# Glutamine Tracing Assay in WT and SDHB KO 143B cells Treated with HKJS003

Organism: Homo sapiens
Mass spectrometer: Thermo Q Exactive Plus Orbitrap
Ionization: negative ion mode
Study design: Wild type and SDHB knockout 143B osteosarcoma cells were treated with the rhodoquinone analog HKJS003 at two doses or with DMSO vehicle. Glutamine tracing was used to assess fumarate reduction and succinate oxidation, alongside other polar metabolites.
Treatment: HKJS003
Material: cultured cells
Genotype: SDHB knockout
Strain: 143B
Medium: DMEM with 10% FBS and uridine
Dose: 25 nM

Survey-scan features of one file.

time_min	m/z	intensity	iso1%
4.89	306.058	4.3e6	9
4.91	164.071	3.2e7	10
4.91	243.062	6.6e6	11
4.91	111.019	3.4e6	5
4.91	408.141	2.4e6	21
4.91	279.039	9.3e5	10
4.96	555.239	4.4e5	-
4.99	89.023	2.9e6	-
5.01	106.040	7.2e6	-
5.01	107.035	3.0e6	-
5.01	132.056	1.8e6	-
5.01	121.051	5.3e5	-
5.01	148.051	5.3e5	-
5.01	163.062	4.9e5	-
5.01	136.051	4.4e5	-
5.08	132.056	1.2e6	-
5.11	160.061	5.6e5	-
5.13	166.053	1.1e6	-
5.15	89.023	9.1e7	-
5.15	130.086	1.1e6	-
5.18	83.024	9.1e5	-
5.20	91.039	5.2e5	-
5.25	89.023	1.4e8	4
5.25	187.041	8.2e6	7
5.25	186.045	2.0e6	8
5.25	87.008	7.6e5	-
5.25	131.090	6.2e5	-
5.27	132.056	8.5e5	-
5.30	89.023	1.6e8	-
5.32	76.969	6.1e5	-
5.37	89.023	1.1e8	-
5.37	132.056	2.5e6	-
5.39	106.040	1.1e7	-
5.39	83.024	1.7e6	5
5.39	146.965	1.4e6	-
5.39	136.051	6.4e5	-
5.39	123.055	5.1e5	-
5.39	81.044	4.6e5	-
5.42	130.086	3.8e7	7
5.42	131.083	6.0e6	-
5.47	90.026	1.7e6	-
5.49	76.969	6.3e5	-
5.51	89.023	3.0e7	-
5.51	132.056	2.3e6	-
5.54	107.035	3.9e6	-
5.54	130.040	7.9e5	-
5.54	136.050	5.7e5	-
5.56	134.035	8.3e5	-
5.56	133.045	4.5e5	-
5.61	89.023	1.4e7	-
5.61	224.094	7.7e6	4
5.63	130.040	4.7e5	-
5.68	134.048	2.3e7	-
5.68	128.034	8.5e6	6
5.68	115.039	4.9e5	-
5.70	131.090	2.2e6	8
5.70	133.045	9.7e5	-
5.70	76.969	6.8e5	-
5.73	131.083	6.9e6	-
5.75	106.040	1.5e7	-
5.75	107.035	6.5e6	-
5.75	148.043	5.7e6	12
5.75	83.024	3.3e6	-
5.75	145.051	3.2e6	7
5.75	132.056	2.9e6	7
5.75	133.051	2.0e6	-
5.75	131.035	1.7e6	-
5.75	91.029	1.6e6	-
5.75	92.024	1.3e6	-
5.75	148.050	1.3e6	10
5.75	134.035	1.3e6	-
5.75	122.035	1.2e6	-
5.75	157.051	1.2e6	-
5.75	120.056	1.1e6	-
5.75	121.051	1.1e6	-
5.75	136.050	1.0e6	-
5.75	105.045	9.7e5	-
5.75	150.066	8.8e5	-
5.75	107.024	8.4e5	-
5.75	186.078	8.3e5	-
5.75	82.040	8.0e5	-
5.75	123.055	7.1e5	-
5.75	90.008	7.0e5	-
5.75	147.067	6.9e5	-
5.75	99.019	6.7e5	-
5.75	108.019	6.5e5	-
5.75	110.035	6.0e5	-
5.75	95.024	5.6e5	-
5.75	93.008	5.6e5	-
5.75	198.078	5.3e5	-
5.75	177.077	5.0e5	-
5.75	138.066	5.0e5	-
5.75	76.003	4.9e5	-
5.77	132.087	4.8e5	-
5.80	208.028	1.3e6	-
5.82	148.043	7.3e6	-
5.82	146.045	8.8e5	-
5.85	135.970	9.5e5	-
5.85	76.969	6.6e5	-
5.87	203.082	5.3e6	12
5.89	194.083	1.8e6	3
5.89	132.056	1.5e6	-
5.89	98.023	5.4e5	-
5.92	89.023	7.8e6	-
5.94	225.064	4.7e5	14
6.01	146.045	7.2e6	6
6.01	116.034	6.7e5	5
6.04	106.040	7.2e6	-
6.04	157.122	1.8e6	-
6.04	132.056	1.5e6	-
6.04	76.969	6.9e5	-
6.04	137.035	5.3e5	-
6.09	166.053	1.0e6	-
6.21	132.056	1.7e6	-
6.26	166.053	1.1e6	-
6.28	76.969	7.2e5	-
6.30	89.023	5.8e6	-
6.30	243.062	7.1e5	10
6.40	130.040	8.0e5	9
6.43	132.056	2.1e6	-
6.43	76.969	7.3e5	-
6.43	136.051	6.7e5	-
6.45	106.040	8.7e6	-
6.45	151.025	2.3e6	6
6.45	83.024	1.7e6	4
6.47	117.068	1.7e6	-
6.55	116.071	2.3e7	5
6.55	117.068	1.9e6	6
6.59	172.957	1.1e6	-
6.62	130.086	4.5e6	-
6.62	94.979	4.4e6	-
6.64	89.023	4.7e6	-
6.67	114.055	1.5e6	-
6.69	180.066	5.2e6	-
6.74	130.086	4.9e6	-
6.74	91.029	8.4e5	-
6.76	132.056	2.1e6	-
6.76	202.048	1.2e6	-
6.76	136.051	7.3e5	-
6.76	146.965	6.1e5	-
6.81	114.055	4.2e6	7
6.81	405.105	4.6e5	-
6.81	115.052	4.5e5	14
6.83	119.072	1.8e6	-
6.83	354.032	1.6e6	14
6.83	120.069	1.4e6	-
6.83	212.023	9.5e5	-
6.83	399.097	7.3e5	19
6.83	93.033	5.2e5	9
6.84	586.180	5.1e5	32
6.86	180.066	2.9e7	10
6.86	130.040	7.7e5	7
6.86	383.123	4.6e6	19
6.88	107.035	4.4e6	5
6.88	132.056	2.5e6	-
6.88	109.040	2.5e6	6
6.88	83.024	2.0e6	3
6.88	265.044	1.0e6	-
6.88	82.029	8.2e5	-
6.88	136.051	8.2e5	-
6.88	121.051	7.8e5	-
6.88	105.045	7.3e5	-
6.88	81.044	5.3e5	-
6.91	157.122	1.9e6	-
6.98	121.028	4.6e5	-
7.02	132.056	1.7e6	-
7.12	89.023	4.0e6	-
7.12	135.044	4.7e5	-
7.15	106.040	8.5e6	-
7.15	91.029	1.1e6	5
7.15	136.051	6.3e5	-
7.22	135.029	6.4e6	5
7.22	89.023	3.6e6	-
7.24	107.035	4.8e6	-
7.24	132.056	2.7e6	-
7.24	136.051	7.8e5	-
7.25	323.079	8.3e5	10
7.29	91.029	6.8e5	-
7.29	92.927	5.7e5	-
7.29	367.105	1.5e6	14
7.36	215.032	2.0e7	7
7.36	167.020	6.4e6	5
7.36	179.055	1.4e6	8
7.39	89.023	4.1e6	-
7.39	134.894	7.7e5	-
7.39	80.916	7.3e5	-
7.39	78.918	6.0e5	-
7.39	164.038	4.9e5	-
7.41	283.030	1.9e6	6
7.41	319.007	8.8e5	17
7.41	361.008	7.5e5	12
7.41	282.034	4.9e5	-
7.43	208.934	3.5e6	-
7.43	165.837	2.0e6	-
7.43	91.029	7.6e5	-
7.46	245.043	8.5e6	7
7.46	163.839	1.9e6	-
7.46	162.842	1.7e6	-
7.46	210.931	1.5e6	-
7.46	164.839	1.3e6	-
7.46	166.835	5.6e5	-
7.46	195.810	5.1e5	-
7.48	157.036	3.3e6	5
7.49	289.070	9.4e5	11
7.51	330.919	7.0e5	25
7.53	285.046	2.7e6	-
7.53	312.909	8.0e5	27
7.53	418.113	7.4e5	15
7.53	284.049	6.3e5	-
7.55	217.048	1.0e7	7
7.55	181.071	2.4e6	6
7.55	258.921	6.0e5	-
7.55	207.068	5.0e5	-
7.55	93.008	4.6e5	-
7.58	89.023	5.3e6	-
7.60	165.040	9.8e5	8
7.63	96.969	7.2e6	-
7.65	198.954	1.0e6	-
7.65	246.057	5.9e5	-
7.65	112.984	5.3e5	-
7.68	92.927	3.2e6	-
7.68	98.966	2.9e6	-
7.68	94.924	2.3e6	-
7.68	130.888	2.2e6	14
7.68	128.891	1.9e6	13
7.68	96.921	4.4e5	-
7.70	286.912	1.3e6	-
7.70	232.925	1.1e6	-
7.70	287.142	6.0e5	-
7.70	167.833	6.0e5	-
7.70	288.909	5.1e5	-
7.70	172.957	5.1e5	-
7.70	319.007	1.1e6	14
7.70	280.104	1.0e6	9
7.70	283.030	1.0e6	6
7.70	290.088	6.9e5	-
7.70	361.008	5.2e5	14
7.72	89.023	6.5e6	-
7.72	128.034	2.5e6	-
7.72	134.048	2.0e6	-
7.72	87.007	4.5e5	-
7.73	308.099	2.7e6	10
7.73	275.054	1.6e6	11
7.75	215.032	5.7e7	7
7.77	107.035	4.3e6	-
7.77	132.056	2.4e6	-
7.77	197.807	2.2e6	-
7.77	162.838	2.1e6	-
7.77	160.841	2.1e6	-
7.77	195.810	1.7e6	-
7.77	83.024	1.7e6	-
7.77	136.051	1.0e6	-
7.77	199.804	1.0e6	-
7.77	101.023	5.4e5	-
7.82	157.123	1.9e6	-
7.82	176.009	9.7e5	-
7.84	136.051	6.5e5	-
7.87	259.091	2.0e6	11
7.87	242.052	8.7e5	10
7.87	91.029	8.0e5	-
7.87	72.008	4.4e5	-
7.89	118.050	4.0e7	5
7.89	74.023	2.2e6	-
7.89	88.039	7.8e5	-
7.89	93.033	4.6e5	-
7.89	306.100	1.2e6	13
7.89	664.118	6.0e5	28
7.91	298.114	1.2e7	12
7.94	195.050	3.9e6	7
7.94	134.048	1.4e6	-
7.94	113.023	1.1e6	-
7.94	375.154	7.5e5	14
7.94	71.012	7.2e5	-
7.96	78.958	5.4e5	-
7.96	211.083	4.5e5	-
7.99	88.039	3.9e6	-
7.99	366.109	1.9e6	-
7.99	368.109	1.0e6	26
8.01	91.029	8.3e5	-
8.01	130.061	8.1e5	-
8.01	136.051	5.3e5	-
8.01	367.105	7.6e6	-
8.01	310.115	4.7e5	10
8.03	154.061	1.2e7	7
8.03	179.055	1.5e6	-
8.03	130.050	1.2e6	7
8.03	71.012	9.2e5	-
8.03	334.126	4.5e5	13
8.06	171.006	2.2e7	3
8.06	256.096	5.8e6	9
8.06	197.021	4.4e6	6
8.06	242.080	3.7e6	7
8.06	302.101	3.5e6	-
8.06	78.958	1.5e6	-
8.06	428.109	8.8e5	12
8.06	328.117	7.1e5	11
8.06	387.165	6.4e5	12
8.06	152.995	4.4e5	-
8.06	119.034	4.4e5	-
8.06	318.096	1.2e7	10
8.06	226.048	1.1e6	8
8.06	292.073	1.0e6	10
8.08	88.039	6.9e6	4
8.08	89.036	2.2e6	4
8.08	107.035	2.1e6	-
8.08	113.023	1.5e6	-
8.10	76.969	7.2e5	-
8.10	161.045	7.1e5	-
8.13	332.136	6.2e6	7
8.13	231.098	8.8e5	-
8.15	106.040	7.6e6	-
8.15	85.028	5.0e5	-
8.16	409.176	3.2e6	9
8.16	381.110	1.9e6	11
8.16	314.126	1.6e6	-
8.20	157.122	2.1e6	-
8.20	101.023	1.1e6	-
8.20	107.078	1.0e6	-
8.20	136.050	8.9e5	-
8.20	346.056	5.5e5	-
8.20	108.019	5.2e5	-
8.20	124.001	4.7e5	-
8.20	439.141	1.2e6	11
8.22	145.061	1.0e7	-
8.22	107.035	5.7e6	4
8.22	132.056	3.1e6	-
8.22	145.051	2.4e6	-
8.22	109.040	2.4e6	6
8.22	152.064	1.9e6	-
8.22	131.035	1.7e6	-
8.22	118.040	1.4e6	-
8.22	148.051	1.2e6	-
8.22	91.029	1.1e6	-
8.22	130.040	1.1e6	-
8.22	120.056	1.1e6	-
8.22	171.067	1.1e6	-
8.22	121.051	1.0e6	-
8.22	122.035	1.0e6	-
8.22	159.067	9.4e5	-
8.22	163.062	9.0e5	-
8.22	105.045	8.1e5	-
8.22	107.043	7.9e5	-
8.22	186.078	6.6e5	-
8.22	124.002	6.6e5	-
8.22	271.004	6.3e5	-
8.22	124.050	6.2e5	-
8.22	172.062	5.5e5	-
8.22	189.077	5.4e5	-
8.22	202.073	5.1e5	-
8.22	198.078	4.8e5	-
8.22	184.062	4.7e5	-
8.22	187.062	4.7e5	-
8.22	146.071	4.6e5	-
8.22	286.061	4.5e5	-
8.23	436.112	5.0e5	-
8.24	223.083	1.2e6	2
8.24	218.067	8.5e5	-
8.24	152.062	7.0e5	-
8.24	299.070	6.5e5	-
8.24	152.131	6.5e5	-
8.25	224.081	7.1e5	2
8.27	124.006	1.0e8	2
8.27	151.069	1.4e7	-
8.27	151.075	4.1e6	-
8.27	128.034	2.2e6	-
8.27	174.054	1.1e6	-
8.27	305.153	1.1e6	-
8.27	168.042	8.1e5	-
8.27	125.006	7.6e5	-
8.29	152.072	3.2e8	-
8.29	134.061	2.1e7	-
8.29	154.076	2.1e6	-
8.29	79.956	2.0e6	-
8.29	107.078	1.5e6	-
8.29	249.022	1.1e6	2
8.29	150.065	1.1e6	-
8.29	132.045	1.0e6	-
8.29	116.050	9.8e5	-
8.29	133.058	9.1e5	-
8.29	91.029	5.8e5	-
8.29	146.064	5.7e5	-
8.29	787.118	5.3e5	34
8.29	89.055	5.3e5	-
8.32	106.040	5.5e6	-
8.32	662.103	4.2e6	27
8.32	327.135	1.2e6	1
8.32	127.050	8.6e5	-
8.32	153.078	5.5e5	-
8.32	103.034	5.2e5	-
8.32	108.011	5.1e5	-
8.32	125.003	4.6e5	-
8.32	540.055	4.0e6	19
8.34	134.048	2.4e7	1
8.34	121.040	1.1e6	-
8.34	133.045	9.8e5	-
8.34	87.039	6.0e5	-
8.34	152.051	4.6e5	-
8.36	89.023	3.4e6	-
8.36	128.034	2.8e6	8
8.36	124.010	9.9e5	-
